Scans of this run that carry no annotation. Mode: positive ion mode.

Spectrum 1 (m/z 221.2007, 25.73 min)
Masse 204.2197 Int. 14,
Masse 203.1988 Int. 100,
Masse 191.0880 Int. 4,
Masse 185.1211 Int. 4,
Masse 180.0840 Int. 7,
Masse 178.2126 Int. 3,
Masse 177.1972 Int. 5,
Masse 175.0951 Int. 23,
Masse 173.2010 Int. 3,
Masse 162.1409 Int. 20,
Masse 161.0889 Int. 40,
Masse 159.1334 Int. 4,
Masse 152.1936 Int. 3,
Masse 151.0688 Int. 10,
Masse 147.1450 Int. 12,
Masse 145.0940 Int. 6,
Masse 136.0258 Int. 5,
Masse 135.0567 Int. 3,
Masse 107.0888 Int. 2,
Masse 95.1158 Int. 3

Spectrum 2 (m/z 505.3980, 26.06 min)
Masse 499.7115 Int. 4,
Masse 497.4931 Int. 24,
Masse 496.8062 Int. 100,
Masse 493.8154 Int. 5,
Masse 488.3500 Int. 33,
Masse 487.4255 Int. 73,
Masse 486.6989 Int. 10,
Masse 477.4756 Int. 8,
Masse 470.1762 Int. 9,
Masse 469.4315 Int. 7,
Masse 462.9485 Int. 6,
Masse 459.4099 Int. 10,
Masse 447.2891 Int. 17,
Masse 446.1345 Int. 4,
Masse 445.3462 Int. 18,
Masse 431.1684 Int. 10,
Masse 428.5210 Int. 6,
Masse 420.1053 Int. 7,
Masse 418.3909 Int. 7,
Masse 417.2857 Int. 11,
Masse 413.2677 Int. 5,
Masse 411.3560 Int. 5,
Masse 409.2891 Int. 4,
Masse 403.4650 Int. 6,
Masse 363.2112 Int. 6,
Masse 359.2566 Int. 6,
Masse 342.9846 Int. 4,
Masse 323.3725 Int. 5,
Masse 319.1444 Int. 6,
Masse 283.2450 Int. 8,
Masse 269.1031 Int. 5,
Masse 267.0798 Int. 6,
Masse 261.1321 Int. 5,
Masse 253.0139 Int. 12,
Masse 239.2384 Int. 5,
Masse 221.1641 Int. 6

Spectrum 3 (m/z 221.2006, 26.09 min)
Masse 208.9985 Int. 7,
Masse 204.1523 Int. 20,
Masse 203.1067 Int. 100,
Masse 193.2156 Int. 24,
Masse 191.1537 Int. 2,
Masse 189.2129 Int. 4,
Masse 179.8250 Int. 5,
Masse 178.9603 Int. 6,
Masse 175.1796 Int. 23,
Masse 173.1064 Int. 8,
Masse 163.0638 Int. 13,
Masse 162.0737 Int. 11,
Masse 160.9848 Int. 52,
Masse 155.1172 Int. 2,
Masse 150.1703 Int. 7,
Masse 146.9873 Int. 7,
Masse 143.0008 Int. 5,
Masse 139.0077 Int. 2,
Masse 137.1015 Int. 4,
Masse 133.1228 Int. 4,
Masse 125.0841 Int. 6,
Masse 113.0531 Int. 7,
Masse 109.0781 Int. 3,
Masse 105.0263 Int. 6,
Masse 96.1006 Int. 3

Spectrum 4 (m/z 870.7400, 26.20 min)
Masse 853.7787 Int. 100,
Masse 852.9209 Int. 18,
Masse 835.7866 Int. 8,
Masse 601.5330 Int. 5,
Masse 600.5371 Int. 4,
Masse 599.5389 Int. 17,
Masse 598.5358 Int. 15,
Masse 597.5532 Int. 4,
Masse 575.5181 Int. 14,
Masse 574.5361 Int. 15,
Masse 573.5304 Int. 19,
Masse 572.5530 Int. 15,
Masse 571.5385 Int. 6

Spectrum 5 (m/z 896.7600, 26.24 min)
Masse 879.7683 Int. 100,
Masse 878.8237 Int. 33,
Masse 861.7479 Int. 6,
Masse 601.4953 Int. 13,
Masse 600.5128 Int. 15,
Masse 599.5281 Int. 27,
Masse 598.5355 Int. 27,
Masse 597.5491 Int. 11,
Masse 596.5878 Int. 3

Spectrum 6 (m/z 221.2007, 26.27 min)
Masse 204.0285 Int. 19,
Masse 203.1874 Int. 100,
Masse 193.1267 Int. 12,
Masse 189.2437 Int. 16,
Masse 180.0667 Int. 10,
Masse 179.1985 Int. 37,
Masse 178.1777 Int. 4,
Masse 177.1424 Int. 6,
Masse 165.1094 Int. 22,
Masse 164.1891 Int. 14,
Masse 163.0896 Int. 7,
Masse 161.8370 Int. 4,
Masse 161.1701 Int. 29,
Masse 151.1912 Int. 5,
Masse 150.1070 Int. 6,
Masse 145.1921 Int. 4,
Masse 143.0477 Int. 3,
Masse 137.1389 Int. 4,
Masse 136.1677 Int. 3,
Masse 133.1439 Int. 3,
Masse 125.0311 Int. 9,
Masse 124.1312 Int. 6,
Masse 111.1312 Int. 4

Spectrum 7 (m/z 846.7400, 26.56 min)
Masse 829.7985 Int. 100,
Masse 828.8590 Int. 15,
Masse 811.8140 Int. 8,
Masse 603.5856 Int. 4,
Masse 602.5995 Int. 4,
Masse 601.5958 Int. 25,
Masse 600.6077 Int. 20,
Masse 599.6087 Int. 5,
Masse 575.5687 Int. 22,
Masse 574.5897 Int. 21,
Masse 573.6057 Int. 7,
Masse 551.5670 Int. 2,
Masse 550.5515 Int. 3,
Masse 549.5464 Int. 34,
Masse 548.5666 Int. 37,
Masse 547.5720 Int. 17,
Masse 546.5991 Int. 6,
Masse 545.5467 Int. 2

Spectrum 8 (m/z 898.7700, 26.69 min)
Masse 881.7415 Int. 98,
Masse 880.8768 Int. 100,
Masse 863.8488 Int. 6,
Masse 862.7675 Int. 4,
Masse 603.5309 Int. 5,
Masse 602.5369 Int. 10,
Masse 601.5417 Int. 29,
Masse 600.5567 Int. 56,
Masse 599.5832 Int. 29,
Masse 598.5934 Int. 12,
Masse 597.5201 Int. 5

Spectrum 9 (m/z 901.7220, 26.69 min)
Masse 884.8915 Int. 3,
Masse 883.9255 Int. 4,
Masse 644.5919 Int. 3,
Masse 623.6114 Int. 16,
Masse 622.5692 Int. 5,
Masse 621.6201 Int. 100,
Masse 619.6755 Int. 16,
Masse 601.6593 Int. 3,
Masse 599.6449 Int. 8

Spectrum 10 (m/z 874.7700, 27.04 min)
Masse 858.8458 Int. 2,
Masse 857.8224 Int. 70,
Masse 856.9437 Int. 85,
Masse 839.8568 Int. 10,
Masse 838.8607 Int. 11,
Masse 604.5776 Int. 4,
Masse 603.5624 Int. 45,
Masse 602.6559 Int. 100,
Masse 601.7502 Int. 41,
Masse 600.7485 Int. 8,
Masse 599.7192 Int. 3,
Masse 578.6011 Int. 2,
Masse 577.5832 Int. 32,
Masse 576.6219 Int. 86,
Masse 575.6712 Int. 75,
Masse 574.7404 Int. 93,
Masse 573.7844 Int. 42

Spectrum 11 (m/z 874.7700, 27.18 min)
Masse 857.7977 Int. 100,
Masse 856.7753 Int. 12,
Masse 839.8777 Int. 8,
Masse 603.5496 Int. 5,
Masse 602.5574 Int. 5,
Masse 601.5270 Int. 28,
Masse 600.5410 Int. 26,
Masse 599.5698 Int. 7,
Masse 579.5372 Int. 8,
Masse 578.5214 Int. 7,
Masse 577.5341 Int. 29,
Masse 576.5461 Int. 28,
Masse 575.5425 Int. 16,
Masse 574.5186 Int. 9,
Masse 573.5254 Int. 3

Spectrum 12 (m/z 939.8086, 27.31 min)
Masse 917.1654 Int. 34,
Masse 836.8199 Int. 40,
Masse 579.0751 Int. 40,
Masse 545.7662 Int. 34,
Masse 526.1981 Int. 45,
Masse 507.5768 Int. 39,
Masse 504.4988 Int. 38,
Masse 478.2829 Int. 44,
Masse 355.7766 Int. 39,
Masse 291.2332 Int. 100,
Masse 193.7834 Int. 31,
Masse 111.1334 Int. 34

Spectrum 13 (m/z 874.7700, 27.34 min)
Masse 857.8182 Int. 100,
Masse 856.9904 Int. 14,
Masse 839.7817 Int. 15,
Masse 605.6086 Int. 3,
Masse 604.6522 Int. 2,
Masse 603.5364 Int. 7,
Masse 602.5468 Int. 6,
Masse 601.5515 Int. 38,
Masse 600.5430 Int. 27,
Masse 599.5411 Int. 7,
Masse 579.5570 Int. 38,
Masse 578.5734 Int. 40,
Masse 577.5543 Int. 41,
Masse 576.5529 Int. 20,
Masse 575.5561 Int. 26,
Masse 574.5441 Int. 15,
Masse 573.5246 Int. 5,
Masse 553.5067 Int. 3,
Masse 552.5515 Int. 4,
Masse 551.5228 Int. 8,
Masse 550.5223 Int. 7,
Masse 549.5214 Int. 3,
Masse 262.2090 Int. 2,
Masse 261.2076 Int. 3

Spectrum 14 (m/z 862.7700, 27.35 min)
Masse 845.7703 Int. 100,
Masse 844.7623 Int. 7,
Masse 827.7543 Int. 17,
Masse 605.5402 Int. 3,
Masse 604.5369 Int. 3,
Masse 603.5352 Int. 49,
Masse 602.5457 Int. 38,
Masse 601.5005 Int. 11,
Masse 591.5500 Int. 11,
Masse 590.5557 Int. 7,
Masse 589.5204 Int. 46,
Masse 588.5253 Int. 36,
Masse 587.5068 Int. 12,
Masse 579.6053 Int. 4,
Masse 578.4909 Int. 5,
Masse 577.5292 Int. 29,
Masse 576.5273 Int. 26,
Masse 575.5284 Int. 14,
Masse 574.5677 Int. 9,
Masse 565.5065 Int. 63,
Masse 564.5298 Int. 58,
Masse 563.5270 Int. 54,
Masse 562.5166 Int. 38,
Masse 561.4874 Int. 10

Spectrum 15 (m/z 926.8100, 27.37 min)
Masse 909.7347 Int. 83,
Masse 908.8427 Int. 100,
Masse 891.7820 Int. 5,
Masse 890.7678 Int. 6,
Masse 653.5276 Int. 17,
Masse 652.5725 Int. 35,
Masse 651.5890 Int. 12,
Masse 629.5306 Int. 4,
Masse 628.5491 Int. 8,
Masse 627.5603 Int. 19,
Masse 626.5750 Int. 39,
Masse 625.5680 Int. 14,
Masse 605.5523 Int. 16,
Masse 604.5665 Int. 40,
Masse 603.5841 Int. 22,
Masse 602.5923 Int. 13,
Masse 601.5867 Int. 6,
Masse 579.5439 Int. 11,
Masse 578.5569 Int. 30,
Masse 577.5833 Int. 18,
Masse 576.5633 Int. 11,
Masse 575.5458 Int. 6,
Masse 340.2878 Int. 2,
Masse 339.2847 Int. 3,
Masse 314.2441 Int. 4,
Masse 313.2227 Int. 6,
Masse 287.2206 Int. 2

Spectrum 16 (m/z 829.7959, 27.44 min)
Masse 826.4036 Int. 5,
Masse 714.5182 Int. 5,
Masse 704.9747 Int. 5,
Masse 570.5468 Int. 100,
Masse 523.4727 Int. 44,
Masse 484.7752 Int. 5,
Masse 272.2964 Int. 8,
Masse 268.2525 Int. 6,
Masse 226.7772 Int. 6,
Masse 225.2223 Int. 9,
Masse 209.1205 Int. 5,
Masse 203.8870 Int. 4,
Masse 147.8274 Int. 5,
Masse 108.0028 Int. 5

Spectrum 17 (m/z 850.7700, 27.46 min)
Masse 833.7634 Int. 23,
Masse 832.8140 Int. 10,
Masse 605.5374 Int. 12,
Masse 604.5757 Int. 16,
Masse 603.5504 Int. 5,
Masse 579.4771 Int. 32,
Masse 578.5165 Int. 44,
Masse 577.5617 Int. 61,
Masse 576.6052 Int. 61,
Masse 575.6088 Int. 21,
Masse 551.4769 Int. 60,
Masse 550.5620 Int. 100,
Masse 549.5949 Int. 37

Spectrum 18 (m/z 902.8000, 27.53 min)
Masse 885.7662 Int. 36,
Masse 884.8752 Int. 44,
Masse 867.8008 Int. 4,
Masse 866.8063 Int. 5,
Masse 605.4733 Int. 18,
Masse 604.4871 Int. 41,
Masse 603.5322 Int. 59,
Masse 602.6584 Int. 100,
Masse 601.7712 Int. 43

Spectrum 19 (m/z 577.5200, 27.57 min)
Masse 521.5664 Int. 3,
Masse 520.5866 Int. 3,
Masse 503.5449 Int. 13,
Masse 502.5742 Int. 9,
Masse 340.3712 Int. 3,
Masse 339.3674 Int. 4,
Masse 321.3083 Int. 18,
Masse 320.3418 Int. 27,
Masse 319.3160 Int. 21,
Masse 314.3212 Int. 10,
Masse 313.3475 Int. 28,
Masse 266.2909 Int. 6,
Masse 265.2895 Int. 100,
Masse 263.2816 Int. 16,
Masse 247.2889 Int. 25,
Masse 246.2581 Int. 7,
Masse 245.2658 Int. 6,
Masse 240.2277 Int. 8,
Masse 239.2553 Int. 50,
Masse 237.2727 Int. 7,
Masse 221.2639 Int. 7,
Masse 191.2404 Int. 3,
Masse 177.1307 Int. 5,
Masse 175.1448 Int. 4,
Masse 165.1235 Int. 7,
Masse 163.1355 Int. 9,
Masse 153.1575 Int. 3,
Masse 151.1314 Int. 9,
Masse 149.1001 Int. 13,
Masse 147.0553 Int. 3,
Masse 137.0743 Int. 10,
Masse 136.0771 Int. 3,
Masse 135.0466 Int. 15,
Masse 125.0853 Int. 4,
Masse 123.0480 Int. 8,
Masse 121.0560 Int. 8

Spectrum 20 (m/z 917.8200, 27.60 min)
Masse 900.6755 Int. 37,
Masse 899.9661 Int. 98,
Masse 880.9208 Int. 15,
Masse 857.8868 Int. 63,
Masse 857.2383 Int. 26,
Masse 818.8340 Int. 15,
Masse 679.7481 Int. 29,
Masse 661.6268 Int. 75,
Masse 653.5722 Int. 16,
Masse 652.0704 Int. 21,
Masse 647.6218 Int. 85,
Masse 639.4959 Int. 17,
Masse 638.6142 Int. 19,
Masse 637.6282 Int. 37,
Masse 636.7407 Int. 16,
Masse 635.6624 Int. 100,
Masse 634.4415 Int. 26,
Masse 625.6277 Int. 21,
Masse 623.6859 Int. 32,
Masse 622.6943 Int. 14,
Masse 618.6443 Int. 14,
Masse 614.6835 Int. 29,
Masse 613.6940 Int. 88,
Masse 601.6565 Int. 83,
Masse 592.5992 Int. 17,
Masse 591.7361 Int. 21,
Masse 591.1087 Int. 19,
Masse 588.8373 Int. 20,
Masse 585.8606 Int. 17,
Masse 578.5461 Int. 35,
Masse 577.6346 Int. 50,
Masse 575.6387 Int. 45,
Masse 551.7033 Int. 26,
Masse 549.6015 Int. 22,
Masse 483.3578 Int. 16,
Masse 405.4797 Int. 19

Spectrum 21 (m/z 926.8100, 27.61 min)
Masse 909.8817 Int. 100,
Masse 909.1954 Int. 8,
Masse 891.8982 Int. 10,
Masse 653.6409 Int. 3,
Masse 631.6411 Int. 3,
Masse 629.6157 Int. 29,
Masse 627.6121 Int. 60,
Masse 605.6284 Int. 3,
Masse 604.6140 Int. 5,
Masse 603.6080 Int. 24,
Masse 601.6104 Int. 18,
Masse 599.5855 Int. 12,
Masse 579.6192 Int. 9,
Masse 578.6486 Int. 16,
Masse 577.6389 Int. 6,
Masse 339.2968 Int. 2

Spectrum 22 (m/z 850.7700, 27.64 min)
Masse 833.7842 Int. 13,
Masse 815.8453 Int. 3,
Masse 605.5797 Int. 5,
Masse 604.5786 Int. 3,
Masse 579.5442 Int. 19,
Masse 578.5400 Int. 15,
Masse 577.5389 Int. 100,
Masse 576.5676 Int. 83,
Masse 575.5718 Int. 23,
Masse 553.5347 Int. 65,
Masse 552.5648 Int. 67,
Masse 551.5452 Int. 41,
Masse 550.5497 Int. 19,
Masse 549.5436 Int. 8,
Masse 548.5609 Int. 2

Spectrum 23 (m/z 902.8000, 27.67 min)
Masse 885.8657 Int. 100,
Masse 884.9312 Int. 71,
Masse 867.9252 Int. 12,
Masse 866.8593 Int. 8,
Masse 629.6170 Int. 9,
Masse 628.6271 Int. 11,
Masse 627.6427 Int. 4,
Masse 607.6401 Int. 3,
Masse 606.6219 Int. 5,
Masse 605.6019 Int. 33,
Masse 604.5952 Int. 53,
Masse 603.6031 Int. 70,
Masse 602.6281 Int. 85,
Masse 601.6525 Int. 42,
Masse 600.6301 Int. 20,
Masse 599.6138 Int. 8,
Masse 579.6207 Int. 5,
Masse 578.6093 Int. 11,
Masse 577.6269 Int. 7,
Masse 576.5810 Int. 2

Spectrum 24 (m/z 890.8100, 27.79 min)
Masse 873.8676 Int. 96,
Masse 872.8538 Int. 24,
Masse 855.8408 Int. 13,
Masse 854.8362 Int. 4,
Masse 619.6165 Int. 3,
Masse 618.6210 Int. 2,
Masse 617.6171 Int. 18,
Masse 616.6339 Int. 16,
Masse 615.6132 Int. 4,
Masse 605.6100 Int. 25,
Masse 604.5967 Int. 31,
Masse 603.5881 Int. 76,
Masse 602.6097 Int. 73,
Masse 601.5897 Int. 24,
Masse 593.6031 Int. 55,
Masse 592.6132 Int. 65,
Masse 591.6054 Int. 100,
Masse 590.6246 Int. 96,
Masse 589.6274 Int. 36,
Masse 588.6113 Int. 6,
Masse 579.6301 Int. 3,
Masse 578.5843 Int. 4,
Masse 577.5891 Int. 9,
Masse 576.5903 Int. 8,
Masse 575.5759 Int. 6

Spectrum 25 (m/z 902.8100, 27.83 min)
Masse 902.8162 Int. 4,
Masse 885.8488 Int. 94,
Masse 884.9818 Int. 27,
Masse 884.2851 Int. 4,
Masse 867.9222 Int. 14,
Masse 866.8411 Int. 2,
Masse 645.6235 Int. 3,
Masse 629.5733 Int. 21,
Masse 628.5787 Int. 20,
Masse 627.6133 Int. 7,
Masse 621.7515 Int. 2,
Masse 607.6639 Int. 9,
Masse 606.6061 Int. 9,
Masse 605.5834 Int. 23,
Masse 604.5768 Int. 19,
Masse 603.5828 Int. 100,
Masse 602.5973 Int. 33,
Masse 601.5877 Int. 23,
Masse 600.5479 Int. 7,
Masse 599.5867 Int. 3,
Masse 581.5800 Int. 4,
Masse 580.5519 Int. 4,
Masse 579.5538 Int. 57,
Masse 578.5716 Int. 75,
Masse 577.6057 Int. 31,
Masse 553.5483 Int. 6,
Masse 552.5663 Int. 8,
Masse 551.5202 Int. 5,
Masse 340.2716 Int. 2,
Masse 339.3394 Int. 3,
Masse 314.3664 Int. 2,
Masse 313.3493 Int. 2,
Masse 290.2603 Int. 2,
Masse 289.2841 Int. 3

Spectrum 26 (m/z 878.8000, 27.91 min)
Masse 861.8537 Int. 14,
Masse 860.8860 Int. 17,
Masse 606.5425 Int. 3,
Masse 605.5850 Int. 36,
Masse 604.7596 Int. 90,
Masse 603.9178 Int. 43,
Masse 580.4783 Int. 3,
Masse 579.4755 Int. 66,
Masse 578.7498 Int. 95,
Masse 578.0457 Int. 100

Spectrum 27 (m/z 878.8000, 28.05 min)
Masse 861.8796 Int. 24,
Masse 861.0417 Int. 3,
Masse 607.6098 Int. 2,
Masse 605.6006 Int. 67,
Masse 604.6187 Int. 57,
Masse 603.6038 Int. 16,
Masse 581.5862 Int. 9,
Masse 580.5977 Int. 9,
Masse 579.5908 Int. 100,
Masse 578.6194 Int. 96,
Masse 577.6311 Int. 41,
Masse 576.5934 Int. 9,
Masse 575.5611 Int. 3

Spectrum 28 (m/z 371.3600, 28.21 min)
Masse 314.3485 Int. 27,
Masse 288.2922 Int. 58,
Masse 286.2887 Int. 20,
Masse 274.3061 Int. 52,
Masse 273.2924 Int. 20,
Masse 260.2710 Int. 71,
Masse 259.2585 Int. 32,
Masse 258.2590 Int. 64,
Masse 257.2748 Int. 27,
Masse 248.2671 Int. 27,
Masse 246.2520 Int. 19,
Masse 244.2263 Int. 100,
Masse 243.2265 Int. 52,
Masse 234.2584 Int. 36,
Masse 233.2377 Int. 20,
Masse 230.2058 Int. 36,
Masse 229.2216 Int. 21,
Masse 220.2366 Int. 23,
Masse 218.2303 Int. 19,
Masse 216.2036 Int. 46,
Masse 215.1861 Int. 31,
Masse 206.1938 Int. 19,
Masse 204.1939 Int. 38,
Masse 203.1930 Int. 30,
Masse 190.1711 Int. 30,
Masse 189.1916 Int. 29,
Masse 176.1506 Int. 28,
Masse 175.1468 Int. 29,
Masse 162.1318 Int. 33,
Masse 161.1128 Int. 39,
Masse 150.1259 Int. 21,
Masse 149.1137 Int. 26,
Masse 148.1168 Int. 25,
Masse 147.1169 Int. 33,
Masse 136.0989 Int. 19,
Masse 135.0982 Int. 31

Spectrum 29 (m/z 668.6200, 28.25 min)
Masse 651.6576 Int. 14,
Masse 650.8127 Int. 4,
Masse 371.4210 Int. 78,
Masse 370.4055 Int. 100,
Masse 369.4005 Int. 42

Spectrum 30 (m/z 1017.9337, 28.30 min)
Masse 737.7850 Int. 5,
Masse 729.7013 Int. 4,
Masse 661.6458 Int. 2,
Masse 649.6422 Int. 43,
Masse 647.6520 Int. 23,
Masse 565.5480 Int. 5,
Masse 493.4860 Int. 6,
Masse 369.3669 Int. 100,
Masse 287.2536 Int. 2,
Masse 243.1900 Int. 2

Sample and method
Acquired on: LTQ Velos ETD
Method: LC-MS/MS lipidomics positive mode
Run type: pooled QC
Study: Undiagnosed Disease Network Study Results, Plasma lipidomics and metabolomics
